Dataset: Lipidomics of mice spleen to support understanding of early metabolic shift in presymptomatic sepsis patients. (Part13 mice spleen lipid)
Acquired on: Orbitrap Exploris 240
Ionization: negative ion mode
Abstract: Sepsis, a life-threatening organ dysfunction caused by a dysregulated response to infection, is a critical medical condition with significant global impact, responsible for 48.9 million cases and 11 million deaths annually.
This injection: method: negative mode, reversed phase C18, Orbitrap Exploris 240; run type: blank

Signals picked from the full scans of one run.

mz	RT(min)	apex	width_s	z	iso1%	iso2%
509.100	1.44	1.1e6	3	1	38	-
241.056	1.44	1.1e6	4	-	-	-
594.014	1.44	9.1e5	6	1	42	-
656.021	1.44	8.7e5	5	1	51	30
1440.273	1.44	5.5e5	3	1	51	41
549.090	1.44	5.0e5	5	1	46	89
507.120	1.44	4.5e5	4	1	45	-
581.060	1.44	4.1e5	3	-	-	-
499.071	1.44	4.0e5	3	1	42	68
434.872	1.44	3.3e5	59	-	-	-
526.090	1.44	2.8e5	5	-	-	-
572.384	1.44	2.8e5	4	-	-	-
561.041	1.44	2.5e5	4	-	-	-
664.997	1.44	2.5e5	5	-	-	-
488.113	1.44	2.5e5	4	-	-	-
1035.132	1.44	2.4e5	3	1	68	72
1020.159	1.44	2.1e5	4	1	81	99
640.017	1.44	2.0e5	5	-	-	-
234.761	1.44	1.7e5	77	-	-	-
614.996	1.44	1.5e5	5	-	-	-
592.100	1.44	1.5e5	5	-	-	-
644.963	1.44	1.3e5	5	-	-	-
619.016	1.45	5.0e5	6	1	54	24
610.985	1.45	4.7e5	6	-	-	-
602.005	1.45	2.1e5	6	-	-	-
227.495	1.45	1.6e5	6	-	-	-
255.770	1.45	1.6e5	10	-	-	-
621.957	1.46	7.5e5	6	1	45	-
608.988	1.46	6.9e5	6	-	-	-
1010.131	1.46	2.1e5	4	-	-	-
584.986	1.46	1.9e5	6	-	-	-
626.952	1.46	1.9e5	6	1	65	-
623.955	1.47	9.4e5	6	1	48	-
489.829	1.47	1.1e5	32	-	-	-
665.996	1.48	1.7e5	9	-	-	-
485.338	1.49	7.3e5	4	1	29	-
493.242	1.51	2.4e5	33	1	31	-
787.318	1.51	1.2e5	4	1	58	-
563.033	1.52	1.0e6	5	1	42	29
462.080	1.52	9.2e5	3	1	20	94
581.957	1.52	9.0e5	5	1	46	60
591.987	1.52	5.4e5	3	1	48	32
447.064	1.52	4.2e5	4	1	32	24
225.008	1.52	3.5e5	3	-	-	-
466.074	1.52	2.6e5	3	1	29	-
417.207	1.52	2.0e5	3	-	-	-
436.132	1.52	1.8e5	3	-	-	-
430.096	1.52	1.4e5	3	-	-	-
346.018	1.52	1.1e5	29	-	-	-
424.108	1.52	1.0e5	4	-	-	-
637.053	1.53	3.2e5	4	1	50	31
655.976	1.53	2.5e5	4	1	48	50
653.086	1.53	1.8e5	5	1	52	-
645.947	1.53	1.4e5	3	1	46	92
609.059	1.55	4.3e5	3	1	50	32
627.981	1.55	3.7e5	4	1	56	63
571.929	1.55	2.9e5	5	1	49	91
638.011	1.55	1.8e5	3	1	44	-
449.043	1.57	3.1e5	5	1	38	22
493.069	1.57	1.3e5	4	1	43	22
673.987	1.58	5.2e5	3	1	50	62
663.958	1.58	4.4e5	5	1	44	90
521.082	1.58	2.1e5	5	1	47	28
371.066	1.58	1.7e5	4	1	26	-
667.953	1.58	1.5e5	5	1	34	20
373.953	1.58	1.1e5	27	-	-	-
655.061	1.59	8.5e5	4	1	53	36
684.015	1.59	2.6e5	3	1	55	39
355.028	1.61	1.1e5	30	-	-	-
219.175	1.67	3.7e5	5	1	16	-
700.021	1.67	1.5e5	5	1	70	71
681.096	1.67	1.5e5	5	1	52	42
655.976	1.68	2.1e5	7	1	51	62
683.057	1.69	9.5e5	4	1	51	38
567.088	1.69	6.6e5	4	1	49	34
691.953	1.69	5.8e5	4	1	54	107
701.982	1.69	3.2e5	4	1	58	75
683.921	1.69	2.4e5	4	1	47	54
695.948	1.69	2.3e5	4	1	35	20
521.082	1.69	1.9e5	4	1	49	34
681.924	1.69	1.8e5	4	1	53	-
207.976	1.69	1.2e5	31	-	-	-
637.053	1.72	2.5e5	6	1	50	36
547.092	1.72	1.8e5	4	1	36	30
645.947	1.72	1.6e5	7	1	49	85
555.988	1.72	1.3e5	3	1	32	74
533.041	1.74	2.1e5	4	1	33	21
596.009	1.78	1.1e6	10	1	43	-
606.038	1.79	4.2e5	10	1	44	30
599.008	1.79	2.4e5	10	1	55	17
303.939	1.79	1.4e5	29	-	-	-
221.842	1.80	4.7e5	31	-	-	-
341.049	1.80	2.9e5	31	-	-	-
203.087	1.80	2.0e5	4	-	-	-
229.920	1.80	1.7e5	30	-	-	-
228.960	1.80	1.1e5	29	-	-	-
256.955	1.81	6.4e5	32	-	-	-
445.078	1.81	5.8e5	5	1	29	13
541.981	1.81	3.5e5	5	1	34	45
440.027	1.81	3.0e5	3	1	41	24
485.963	1.81	2.5e5	4	1	34	11
516.079	1.81	2.4e5	5	-	-	-
299.002	1.81	2.3e5	31	-	-	-
552.009	1.81	2.2e5	3	1	34	-
523.056	1.81	1.6e5	4	1	30	27
517.080	1.81	1.5e5	3	1	36	-
487.126	1.81	1.3e5	5	1	37	-
440.119	1.81	1.3e5	4	-	-	-
490.002	1.81	1.3e5	4	1	27	-
489.086	1.81	1.2e5	4	-	-	-
442.116	1.81	1.1e5	3	-	-	-
210.950	1.82	7.2e5	32	-	-	-
598.007	1.82	5.9e5	10	-	-	-
581.994	1.82	3.6e5	4	1	39	63
506.050	1.82	2.9e5	5	1	30	47
221.025	1.82	2.8e5	32	-	-	-
655.061	1.82	2.7e5	3	1	47	43
673.986	1.82	2.2e5	3	1	33	52
471.941	1.82	1.9e5	5	1	45	103
255.822	1.82	1.7e5	30	-	-	-
571.965	1.82	1.5e5	5	1	44	91
531.951	1.82	1.2e5	5	1	41	97
573.091	1.82	1.1e5	4	1	39	49
626.002	1.83	9.8e5	4	1	52	54
607.077	1.83	8.9e5	4	1	50	37
636.031	1.83	4.3e5	8	1	45	34
563.069	1.83	3.8e5	4	1	44	32
215.868	1.83	3.6e5	31	-	-	-
447.062	1.83	3.1e5	5	1	37	29
661.978	1.83	1.9e5	5	1	56	75
257.819	1.83	1.8e5	30	-	-	-
229.874	1.83	1.8e5	31	-	-	-
449.043	1.83	1.7e5	3	1	32	-
371.066	1.83	1.5e5	7	1	35	-
592.023	1.83	1.4e5	4	1	44	-
357.013	1.83	1.3e5	5	1	29	-
239.949	1.83	1.3e5	30	-	-	-
665.954	1.83	1.2e5	3	1	65	-
217.866	1.85	2.3e5	31	-	-	-
261.892	1.85	1.3e5	29	-	-	-
653.081	1.85	1.3e5	4	1	51	-
672.007	1.85	1.2e5	3	-	-	-
209.834	1.87	1.7e5	27	-	-	-
502.137	1.87	1.2e5	29	-	-	-
666.006	1.88	2.0e5	4	1	56	-
646.949	1.88	1.4e5	3	-	-	-
655.977	1.89	5.5e5	4	1	52	68
205.840	1.89	4.5e5	29	-	-	-
637.053	1.89	4.4e5	4	-	-	-
639.050	1.89	1.4e5	5	1	40	20
637.088	1.90	1.1e5	5	1	57	38
207.837	1.91	4.9e5	30	-	-	-
204.974	1.92	1.7e5	29	-	-	-
231.918	1.92	1.2e5	29	-	-	-
219.845	1.95	6.7e5	31	-	-	-
225.897	1.95	1.6e5	30	-	-	-
638.052	1.97	2.4e5	3	-	-	-
599.007	1.97	1.5e5	5	-	-	-
577.085	1.98	1.0e6	6	1	44	29
606.038	1.98	3.1e5	5	-	-	-
645.948	1.98	2.8e5	3	-	-	-
676.022	1.99	2.2e5	8	-	-	-
695.976	2.00	1.1e6	9	1	51	-
683.005	2.00	7.7e5	9	-	-	-
371.066	2.00	6.0e5	4	-	-	-
665.992	2.00	5.9e5	8	1	45	-
719.091	2.00	4.5e5	9	1	64	44
623.109	2.00	4.2e5	6	-	-	-
696.111	2.00	4.0e5	6	-	-	-
693.035	2.00	3.7e5	8	-	-	-
1185.170	2.00	2.7e5	5	1	61	-
372.066	2.00	2.7e5	4	-	-	-
706.005	2.00	2.5e5	6	-	-	-
265.148	2.00	1.5e5	4	-	-	-
657.099	2.00	1.3e5	6	-	-	-
447.063	2.00	1.1e5	6	-	-	-
203.087	2.01	1.0e6	5	-	-	-
683.055	2.01	8.8e5	7	1	32	-
720.011	2.01	8.6e5	8	1	55	91
701.085	2.01	6.2e5	6	1	61	47
203.074	2.01	6.1e5	5	-	-	-
730.039	2.01	5.9e5	7	-	-	-
299.026	2.01	5.3e5	4	-	-	-
695.109	2.01	5.1e5	7	-	-	-
625.104	2.01	4.9e5	6	1	60	41
748.044	2.01	4.0e5	6	1	39	-
1122.193	2.01	3.6e5	5	-	-	-
732.038	2.01	2.8e5	7	-	-	-
694.110	2.01	2.6e5	6	-	-	-
560.135	2.01	2.6e5	4	-	-	-
606.140	2.01	2.5e5	3	-	-	-
227.493	2.01	2.4e5	5	-	-	-
201.071	2.01	2.4e5	5	-	-	-
679.063	2.01	2.4e5	7	-	-	-
1125.269	2.01	2.4e5	4	-	-	-
740.013	2.01	2.2e5	8	-	-	-
714.033	2.01	2.1e5	8	-	-	-
636.060	2.01	1.9e5	5	-	-	-
1169.192	2.01	1.6e5	3	1	80	-
627.028	2.01	1.4e5	6	-	-	-
716.032	2.01	1.3e5	6	-	-	-
607.137	2.02	1.2e6	4	1	49	29
561.131	2.02	1.0e6	5	1	52	29
664.060	2.02	7.0e5	5	1	56	51
685.003	2.02	6.3e5	9	1	43	26
667.116	2.02	3.4e5	7	1	49	34
635.060	2.02	2.5e5	5	-	-	-
615.119	2.02	2.3e5	4	-	-	-
625.031	2.02	2.3e5	4	-	-	-
285.065	2.02	2.2e5	3	-	-	-
320.886	2.02	2.2e5	20	-	-	-
508.876	2.02	2.1e5	5	-	-	-
1127.264	2.02	1.9e5	4	-	-	-
705.004	2.02	1.8e5	10	-	-	-
310.870	2.02	1.7e5	5	-	-	-
681.023	2.02	1.7e5	6	-	-	-
294.885	2.02	1.5e5	42	-	-	-
660.964	2.02	1.4e5	6	-	-	-
233.155	2.02	1.3e5	10	-	-	-
378.918	2.02	1.2e5	9	-	-	-
1123.193	2.03	5.2e5	5	-	-	-
372.901	2.03	3.2e5	24	-	-	-
359.083	2.03	2.6e5	3	-	-	-
661.960	2.03	1.7e5	5	-	-	-
697.109	2.03	1.5e5	7	-	-	-
632.816	2.03	1.1e5	8	-	-	-
666.117	2.03	1.1e5	7	-	-	-
664.995	2.04	1.2e6	9	-	-	-
658.004	2.04	5.6e5	8	1	49	-
656.100	2.04	4.4e5	6	-	-	-
684.006	2.04	3.6e5	10	-	-	-
694.034	2.04	2.8e5	8	-	-	-
1184.171	2.04	2.7e5	5	-	-	-
1158.168	2.04	2.3e5	5	1	112	-
1131.183	2.04	2.3e5	5	-	-	-
618.058	2.04	2.2e5	5	-	-	-
624.109	2.04	2.0e5	7	-	-	-
724.007	2.04	2.0e5	7	-	-	-
1183.171	2.04	2.0e5	5	-	-	-
257.768	2.04	1.3e5	7	-	-	-
667.997	2.04	1.3e5	6	-	-	-
678.062	2.05	4.1e5	7	-	-	-
731.039	2.05	3.6e5	6	-	-	-
693.135	2.05	2.1e5	5	-	-	-
764.057	2.05	1.5e5	5	-	-	-
720.977	2.05	1.2e5	5	-	-	-
668.032	2.07	6.4e5	8	1	55	-
523.062	2.07	6.1e5	4	1	54	44
889.369	2.07	3.9e5	3	1	59	45
738.015	2.07	2.8e5	9	1	61	-
873.397	2.07	1.3e5	3	-	-	-
727.104	2.08	2.0e5	3	-	-	-
445.239	2.08	1.9e5	3	-	-	-
695.031	2.08	1.9e5	8	-	-	-
685.078	2.08	1.8e5	4	-	-	-
762.057	2.08	1.5e5	4	-	-	-
725.007	2.08	1.4e5	4	-	-	-
474.192	2.09	3.1e5	3	-	-	-
704.002	2.09	2.5e5	9	-	-	-
703.001	2.09	2.0e5	4	-	-	-
712.029	2.09	1.9e5	3	1	61	-
684.079	2.09	1.8e5	4	-	-	-
702.001	2.10	2.7e5	5	-	-	-
230.766	2.10	1.1e5	5	-	-	-
256.955	2.11	5.0e5	7	-	-	-
638.052	2.11	1.6e5	3	-	-	-
647.945	2.11	1.1e5	3	-	-	-
577.084	2.12	4.8e5	4	1	42	26
207.837	2.12	3.4e5	5	-	-	-
205.840	2.12	3.1e5	4	-	-	-
585.981	2.12	2.9e5	3	-	-	-
215.868	2.12	2.6e5	5	-	-	-
341.049	2.12	2.5e5	5	-	-	-
587.978	2.12	2.0e5	3	1	47	41
655.976	2.12	1.2e5	4	-	-	-
209.834	2.12	1.1e5	4	-	-	-
210.950	2.13	6.4e5	7	-	-	-
219.845	2.13	5.1e5	5	-	-	-
596.010	2.13	3.5e5	4	1	59	69
221.842	2.13	3.4e5	5	-	-	-
217.865	2.13	1.9e5	5	-	-	-
229.874	2.13	1.4e5	7	-	-	-
261.892	2.13	1.3e5	4	-	-	-
257.819	2.13	1.2e5	6	-	-	-
255.822	2.13	1.1e5	4	-	-	-
231.917	2.13	1.1e5	5	-	-	-
299.002	2.14	2.0e5	6	-	-	-
606.038	2.14	2.0e5	4	-	-	-
502.137	2.14	1.5e5	5	-	-	-
229.921	2.14	1.3e5	5	-	-	-
346.018	2.14	1.3e5	7	-	-	-
252.997	2.14	1.1e5	4	-	-	-
671.099	2.15	8.1e5	3	1	59	51
494.105	2.15	7.8e5	3	-	-	-
523.061	2.15	6.8e5	4	1	43	34
458.128	2.15	5.2e5	3	-	-	-
221.025	2.15	3.3e5	16	-	-	-
452.139	2.15	3.0e5	3	-	-	-
477.141	2.15	2.7e5	3	-	-	-
225.897	2.15	1.8e5	6	-	-	-
513.117	2.15	1.7e5	2	-	-	-
239.949	2.15	1.6e5	5	-	-	-
873.398	2.15	1.1e5	6	1	54	-
595.101	2.16	1.1e6	4	1	55	30
507.121	2.17	9.9e5	8	1	43	-
417.244	2.17	6.0e5	7	1	23	14
373.045	2.17	2.8e5	7	-	-	-
802.094	2.17	1.5e5	6	1	56	-
357.013	2.17	1.5e5	7	-	-	-
510.119	2.17	1.1e5	7	-	-	-
421.226	2.19	1.0e6	5	1	21	-
474.192	2.19	7.9e5	5	1	24	-
339.200	2.19	7.7e5	5	1	24	-
297.153	2.19	7.0e5	5	1	17	-
604.150	2.19	5.8e5	6	1	30	-
752.510	2.19	5.4e5	4	1	47	-
735.520	2.19	5.2e5	3	1	36	-
265.148	2.19	4.9e5	5	1	13	-
672.137	2.19	4.4e5	6	1	35	-
277.184	2.19	4.1e5	5	1	18	-
495.221	2.19	3.5e5	7	1	27	-
365.246	2.19	3.2e5	3	1	20	33
291.200	2.19	3.2e5	5	1	20	-
249.978	2.19	3.2e5	16	-	-	-
740.124	2.19	2.4e5	6	1	23	-
309.174	2.19	2.3e5	5	-	-	-
305.215	2.19	2.1e5	4	1	19	-
248.900	2.19	1.9e5	8	-	-	-
643.184	2.19	1.5e5	5	-	-	-
575.197	2.19	1.5e5	5	-	-	-
1358.056	2.19	1.4e5	3	1	76	-
725.493	2.19	1.3e5	3	1	52	-
997.809	2.19	1.3e5	3	1	57	-
751.515	2.19	1.3e5	3	-	-	-
724.458	2.19	1.2e5	3	-	-	-
353.200	2.19	1.2e5	5	-	-	-
734.522	2.19	1.2e5	3	-	-	-
943.420	2.19	1.1e5	3	-	-	-
688.110	2.19	1.1e5	7	-	-	-
377.272	2.19	1.1e5	7	-	-	-
226.966	2.19	1.0e5	7	-	-	-
429.195	2.20	5.0e5	5	1	33	-
683.504	2.20	3.0e5	5	1	49	-
293.179	2.20	2.1e5	5	1	24	-
375.275	2.20	1.3e5	4	-	-	-
620.123	2.20	1.2e5	7	-	-	-
429.266	2.21	3.1e5	7	1	21	-
378.858	2.21	1.1e5	7	-	-	-
412.192	2.21	1.1e5	6	-	-	-
576.803	2.21	1.0e5	4	-	-	-
542.179	2.22	3.1e5	7	-	-	-
801.399	2.22	2.5e5	5	1	58	108
805.395	2.22	2.4e5	5	1	52	-
513.226	2.22	2.0e5	7	-	-	-
310.931	2.22	1.7e5	40	-	-	-
225.897	2.23	1.9e5	8	-	-	-
207.976	2.23	1.7e5	16	-	-	-
731.508	2.23	1.1e5	5	-	-	-
458.127	2.24	5.6e5	4	1	28	-
203.087	2.24	4.1e5	5	-	-	-
300.026	2.24	3.8e5	3	-	-	-
452.139	2.24	3.6e5	4	1	30	-
859.345	2.24	2.9e5	4	1	75	43
477.141	2.24	2.7e5	4	1	32	39
449.043	2.24	2.2e5	3	1	34	-
1043.172	2.24	2.2e5	3	-	-	-
203.074	2.24	2.1e5	4	-	-	-
431.032	2.24	2.0e5	9	1	30	-
568.030	2.24	1.2e5	3	-	-	-
494.105	2.25	1.1e6	3	1	17	12
666.005	2.25	8.1e5	3	1	51	37
584.078	2.25	6.4e5	4	1	60	36
717.105	2.25	4.0e5	3	1	55	46
509.119	2.25	3.2e5	8	-	-	-
513.117	2.25	3.2e5	3	-	-	-
301.023	2.25	2.5e5	3	-	-	-
1045.171	2.25	2.3e5	3	1	48	-
515.114	2.25	2.1e5	3	-	-	-
488.116	2.25	2.0e5	4	-	-	-
239.949	2.25	1.7e5	7	-	-	-
489.246	2.25	1.6e5	4	1	24	-
638.077	2.25	1.6e5	3	-	-	-
201.071	2.25	1.2e5	3	-	-	-
637.050	2.26	1.0e6	4	1	56	44
680.058	2.26	4.3e5	4	1	53	-
493.242	2.26	3.5e5	8	-	-	-
299.002	2.26	2.7e5	6	-	-	-
655.062	2.26	2.1e5	3	1	62	-
517.240	2.26	1.9e5	5	-	-	-
610.041	2.26	1.3e5	3	1	58	66
346.018	2.26	1.2e5	7	-	-	-
609.057	2.26	1.2e5	3	-	-	-
785.092	2.27	9.6e5	3	1	63	-
670.030	2.27	5.6e5	5	1	54	-
256.955	2.27	5.5e5	8	-	-	-
707.076	2.27	4.5e5	3	1	47	77
645.947	2.27	4.5e5	3	1	56	96
734.095	2.27	4.1e5	4	1	61	56
591.119	2.27	3.1e5	3	1	36	34
649.942	2.27	1.8e5	3	-	-	-
